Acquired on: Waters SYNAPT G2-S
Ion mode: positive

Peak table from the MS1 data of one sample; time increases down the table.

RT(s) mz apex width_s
539 805.521 5.7e2 30
543 819.698 1.4e3 89
543 816.641 1.4e3 59
543 846.464 9.3e2 30
543 614.521 9.3e2 68
543 100.510 7.1e2 114
543 827.566 6.5e2 30
548 774.655 1.5e3 68
548 811.570 1.3e3 62
548 759.635 1.1e3 142
548 632.564 8.5e2 123
548 814.488 6.7e2 26
548 819.655 5.5e2 33
551 808.551 1.3e3 92
551 718.535 1.2e3 109
551 796.582 1.0e3 73
551 721.481 9.1e2 55
551 844.534 8.3e2 109
551 717.528 7.8e2 38
551 824.495 6.4e2 50
551 763.496 5.7e2 55
551 787.469 5.7e2 37
556 822.524 1.5e3 59
556 827.700 1.5e3 47
556 771.570 1.4e3 42
556 630.619 1.3e3 84
556 782.529 1.2e3 42
556 747.574 1.2e3 102
556 843.729 1.2e3 59
556 813.621 1.2e3 67
556 831.696 1.1e3 75
556 782.497 1.1e3 135
556 826.564 1.0e3 131
556 773.587 9.8e2 88
556 813.496 9.6e2 30
556 547.360 7.8e2 33
556 799.537 7.7e2 126
556 756.555 7.2e2 46
560 631.566 1.4e3 29
560 834.604 1.3e3 47
560 787.500 1.3e3 29
560 812.618 1.1e3 80
560 703.476 1.1e3 67
560 797.687 1.1e3 55
560 846.550 1.1e3 59
560 747.496 1.0e3 79
560 717.451 1.0e3 50
560 487.359 9.8e2 21
560 703.575 8.8e2 72
560 845.680 8.6e2 45
560 784.544 7.9e2 41
560 649.632 7.7e2 41
560 765.431 7.3e2 29
560 605.605 6.9e2 63
560 719.472 6.5e2 58
564 815.544 1.5e3 24
564 400.350 1.5e3 50
564 597.487 1.4e3 67
564 797.531 1.2e3 95
564 846.515 1.2e3 80
564 814.509 1.1e3 76
564 573.488 1.0e3 47
564 849.518 9.3e2 71
564 826.494 9.0e2 76
564 815.526 9.0e2 59
564 816.517 8.8e2 38
564 749.509 7.6e2 50
564 319.261 6.8e2 17
564 848.553 6.5e2 33
564 758.532 6.1e2 42
569 743.463 1.5e3 29
569 772.511 1.3e3 63
569 804.500 1.2e3 76
569 796.589 1.1e3 29
569 662.644 1.1e3 16
569 447.335 1.1e3 17
569 830.561 1.1e3 50
569 847.489 1.1e3 29
569 840.645 1.1e3 33
569 586.591 1.0e3 144
569 846.473 9.8e2 38
569 797.588 9.3e2 58
569 699.442 9.2e2 25
569 745.479 9.0e2 25
569 811.557 8.6e2 25
569 800.614 6.5e2 59
572 427.303 1.3e3 21
572 701.462 1.2e3 29
572 824.548 1.2e3 51
572 282.222 1.2e3 70
572 648.627 1.2e3 47
572 790.673 1.2e3 17
572 604.602 1.2e3 74
572 839.642 1.1e3 38
572 783.580 1.1e3 29
572 842.723 1.1e3 66
572 813.505 1.1e3 45
572 787.484 9.8e2 17
572 804.521 9.5e2 97
572 794.578 9.1e2 58
572 796.522 8.2e2 37
572 802.479 7.3e2 41
572 832.586 7.2e2 151
572 118.065 7.1e2 70
572 824.654 6.9e2 32
577 791.531 1.3e3 59
577 187.126 1.2e3 83
577 351.256 8.5e2 62
577 332.331 7.9e2 70
577 579.350 7.8e2 21
577 687.489 5.7e2 25
581 360.244 1.4e3 122
581 848.686 9.6e2 96
581 549.340 7.0e2 25
581 313.235 5.1e2 100
586 465.320 1.5e3 29
586 199.181 1.4e3 143
586 261.131 9.8e2 114
586 201.073 9.6e2 118
586 213.146 8.9e2 117
586 563.356 8.7e2 20
586 689.491 8.5e2 49
589 687.477 1.3e3 37
589 176.118 1.3e3 25
589 769.490 9.5e2 67
589 685.464 9.3e2 46
589 189.113 6.4e2 72
589 136.087 5.2e2 105
589 230.248 5.1e2 80
589 229.068 4.9e2 72
589 347.132 4.6e2 35
589 172.153 4.6e2 77
593 308.207 1.2e3 146
593 831.527 8.5e2 57
593 271.187 8.4e2 82
593 165.113 7.1e2 117
593 304.300 4.2e2 29
597 759.638 9.6e2 25
597 838.558 7.2e2 37
597 178.122 4.7e2 32
601 194.119 1.1e3 249
601 301.075 1.1e3 153
601 174.128 1.0e3 127
601 721.491 9.7e2 25
601 625.510 8.1e2 32
601 632.638 7.3e2 32
601 533.378 6.1e2 17
601 788.521 5.6e2 45
601 786.609 5.2e2 37
606 136.021 1.0e3 81
606 245.100 9.4e2 138
606 149.023 7.7e2 28
606 721.472 5.6e2 25
606 187.145 4.4e2 25
606 318.124 4.3e2 73
606 399.248 4.3e2 73
606 155.154 4.2e2 25
606 812.561 3.3e2 37
609 213.163 1.0e3 17
609 166.098 8.3e2 137
609 150.103 8.2e2 127
609 703.452 7.9e2 65
609 173.132 6.0e2 20
609 303.105 5.7e2 113
609 785.474 4.6e2 37
609 335.219 4.6e2 69
609 792.566 4.6e2 28
609 276.199 3.5e2 28
609 221.077 3.3e2 45
614 361.147 1.5e3 237
614 257.136 9.7e2 134
614 807.528 9.1e2 41
614 677.458 8.3e2 37
614 289.125 7.2e2 77
614 193.132 6.6e2 24
614 733.439 6.6e2 20
614 791.478 5.9e2 40
614 255.121 5.8e2 85
614 149.107 5.7e2 45
614 151.087 5.2e2 93
614 262.180 4.6e2 48
614 370.352 4.5e2 37
614 114.091 3.9e2 89
614 241.177 3.8e2 96
614 839.571 3.7e2 20
614 818.584 2.7e2 28
617 151.123 4.9e2 61
617 578.521 4.0e2 43
621 457.269 1.5e3 17
621 685.445 1.1e3 25
621 673.500 9.5e2 52
621 301.162 7.6e2 133
621 366.141 5.7e2 40
621 351.099 4.9e2 72
621 333.152 4.7e2 76
621 277.104 4.2e2 101
621 167.094 3.5e2 20
626 233.078 8.4e2 110
626 215.089 7.1e2 36
626 839.697 5.0e2 69
